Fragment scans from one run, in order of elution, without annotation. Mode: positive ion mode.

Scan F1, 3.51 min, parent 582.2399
major (over 20%) | 211.1337
minor (up to 20%) | 549.7968 456.2770 351.1612 326.1777 241.1161 230.0456 213.1401 212.1387 212.1053 211.1799 210.1287 197.1180 196.1108 185.1239 156.0787 153.0786 153.0569 136.0748 129.1027 120.0839 116.0752

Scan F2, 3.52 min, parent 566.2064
major (over 20%) | 197.1183
minor (up to 20%) | 422.2319 198.1211 196.1119 183.1043 182.0933 120.0828

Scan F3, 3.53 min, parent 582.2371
major (over 20%) | 211.1336 197.1184
minor (up to 20%) | 519.2079 456.2739 300.1136 298.1558 277.0646 267.1580 266.1178 256.1356 250.0674 235.1162 227.1103 213.0904 212.1362 211.2024 210.1266 198.1229 196.1105 195.1015 147.1087 120.0805

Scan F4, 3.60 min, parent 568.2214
major (over 20%) | 197.1181
minor (up to 20%) | 199.1245 198.1214 196.1119

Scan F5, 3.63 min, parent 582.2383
major (over 20%) | 211.1340
minor (up to 20%) | 212.1368 210.1270 197.1176 196.1079 195.1003 183.1037

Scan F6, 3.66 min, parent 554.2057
major (over 20%) | 183.1023
minor (up to 20%) | 411.2285 410.2298 387.0764 285.1306 229.1229 184.1063 182.0960 181.0865

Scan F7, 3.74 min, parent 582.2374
major (over 20%) | 211.1337
minor (up to 20%) | 213.1394 212.1372 210.1276 197.1174 183.1031

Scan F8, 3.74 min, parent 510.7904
major (over 20%) | 448.1824 377.1438 263.1026 235.1055 173.1293 133.0643 128.1056
minor (up to 20%) | 509.2454 451.2061 446.1768 361.1560 341.1211 301.1115 262.1061 260.1955 245.0872 222.1580 217.0961 201.1250 183.1130 136.0737 105.0568

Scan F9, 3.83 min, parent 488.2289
major (over 20%) | 183.1024
minor (up to 20%) | 184.1058 182.0963 181.0871

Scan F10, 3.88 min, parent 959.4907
major (over 20%) | 431.2282 430.2273
minor (up to 20%) | 956.3950 940.4013 663.4128 602.2498 591.6467 589.2346 586.7122 547.6746 437.2177 413.1983 388.1461 333.1883 313.1439 295.1363 246.1400 228.1322 216.0957 212.0987 211.1082 133.0872

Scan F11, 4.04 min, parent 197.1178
major (over 20%) | 197.1180 182.0949 181.0871 155.0829 154.0765
minor (up to 20%) | 195.1013 183.1012 180.0833 168.0946 166.1111 166.0742 156.0850 153.0709 152.0590 146.0595 112.0774 107.0730 82.0953

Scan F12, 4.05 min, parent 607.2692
major (over 20%) | 212.1363 211.1336
minor (up to 20%) | 408.1178 362.1846 352.1588 300.1038 250.1447 220.1059 211.1740 210.1276 197.1179 196.1129 183.1024 166.0842

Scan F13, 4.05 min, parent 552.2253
major (over 20%) | 197.1179
minor (up to 20%) | 198.1212 196.1118

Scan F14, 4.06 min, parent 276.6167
major (over 20%) | 197.1176 183.1026
minor (up to 20%) | 272.1438 205.1129 201.1049 200.1043 199.1273 198.1217 196.1127 195.0936 185.1160 184.1070 182.0968 181.0903 180.0803 176.0728 169.0913 168.0799 151.0847 121.0507 119.0730 104.0641

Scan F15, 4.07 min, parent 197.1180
major (over 20%) | 197.1190 182.0946 181.0895 155.0833
minor (up to 20%) | 180.0819 179.0815 170.0987 169.0931 168.0862 167.0784 166.0820 156.0927 154.1227 154.0752 152.0595 145.0676 136.0642 97.9884 91.0539

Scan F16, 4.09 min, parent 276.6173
major (over 20%) | 197.1197 183.1017 182.0976
minor (up to 20%) | 272.1444 237.0913 230.1562 215.1234 200.1046 198.1243 196.1111 188.1048 184.1086 181.0871 169.0868 165.1017 164.0477 137.0595 131.0773 123.1121 120.0777 119.0706 99.0644

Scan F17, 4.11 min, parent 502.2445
major (over 20%) | 197.1180
minor (up to 20%) | 198.1214 196.1121 182.0937

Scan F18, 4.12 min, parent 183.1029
major (over 20%) | 183.1019 181.0868 166.0749
minor (up to 20%) | 180.0804 169.0632 168.0815 167.0746 166.1080 165.0685 164.0608 156.0888 154.0757 153.0671 144.0836 143.0773 142.0750 140.0614 139.0558 128.0628 117.0643 116.0617 115.0555

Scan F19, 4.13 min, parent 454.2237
major (over 20%) | 183.1019
minor (up to 20%) | 370.1994 369.1921 184.1056 182.0962 181.0832 166.0731

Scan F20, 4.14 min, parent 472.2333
major (over 20%) | 183.1024
minor (up to 20%) | 184.1058 182.0962

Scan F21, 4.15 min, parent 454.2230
major (over 20%) | 183.1025 182.0979
minor (up to 20%) | 452.2724 405.3018 370.1984 369.1966 354.1346 353.1982 352.1899 351.6605 351.1839 265.1599 255.0861 247.0854 237.0818 236.1444 195.1134 184.1253 184.1058 159.0995 156.0758 110.0731

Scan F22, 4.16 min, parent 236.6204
major (over 20%) | 183.1022 182.0936 166.0757
minor (up to 20%) | 206.1229 200.0803 199.0732 198.0645 184.1104 184.0834 181.0917 180.0787 174.0522 169.0927 168.0790 167.0803 159.0692 154.0731 130.0648 120.0790 105.0623 103.0543 91.0538

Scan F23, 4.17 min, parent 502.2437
major (over 20%) | 197.1182
minor (up to 20%) | 273.1302 272.1265 214.1162 213.1118 198.1210 196.1117 190.0514 183.1030 182.0956

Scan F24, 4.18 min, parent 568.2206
major (over 20%) | 356.1132 230.1533 213.1128 211.1336 197.1178
minor (up to 20%) | 280.1606 278.0775 277.0721 231.1562 214.1174 212.1362 212.1065 210.1289 198.1212 196.1097 195.1034 194.0958 185.1200 183.0984 182.0996 170.0936 120.0805

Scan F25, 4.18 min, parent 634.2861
major (over 20%) | 345.1548 225.1128 207.1028 183.1032
minor (up to 20%) | 632.3227 534.1902 519.3710 346.1602 344.1490 327.1469 319.1161 309.1335 249.1136 228.1327 226.1145 224.1123 211.1320 197.1163 184.1068 182.0934 159.0901 136.0743

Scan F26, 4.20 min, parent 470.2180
major (over 20%) | 183.1025
minor (up to 20%) | 184.1061 182.0960 181.0869 166.0763

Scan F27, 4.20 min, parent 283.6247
major (over 20%) | 197.1182
minor (up to 20%) | 223.1248 214.1217 213.1411 212.1396 211.1338 210.1272 208.0972 199.1247 198.1214 196.1113 185.1175 183.1059 182.0993 174.0926 174.0538 163.0629 158.0962 146.0611 132.0820 121.0531 119.0719

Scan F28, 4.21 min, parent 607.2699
major (over 20%) | 211.1340
minor (up to 20%) | 530.2074 408.8279 345.2141 315.1412 303.1382 301.1362 298.1428 279.1234 225.1151 213.1412 212.1377 212.1054 211.0962 210.1272 207.1061 198.1202 197.1166 196.1078 184.1098 183.1001 159.0663

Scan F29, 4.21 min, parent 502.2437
major (over 20%) | 197.1183
minor (up to 20%) | 463.2032 456.2607 439.3122 275.1746 274.1447 213.1115 198.1228 196.8165 196.1119 184.1038 183.1025 182.0960 180.1076 148.0738 133.0887

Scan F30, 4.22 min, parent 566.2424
major (over 20%) | 211.1339
minor (up to 20%) | 440.2818 277.0759 213.1404 212.1375 210.1281 197.1184 196.1102 195.1026

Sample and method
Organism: Mus musculus
Mass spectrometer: impact
Material: caecum tissue
Extract: methanol-water (1:1)
Method: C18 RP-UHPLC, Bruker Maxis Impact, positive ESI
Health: healthy
Project: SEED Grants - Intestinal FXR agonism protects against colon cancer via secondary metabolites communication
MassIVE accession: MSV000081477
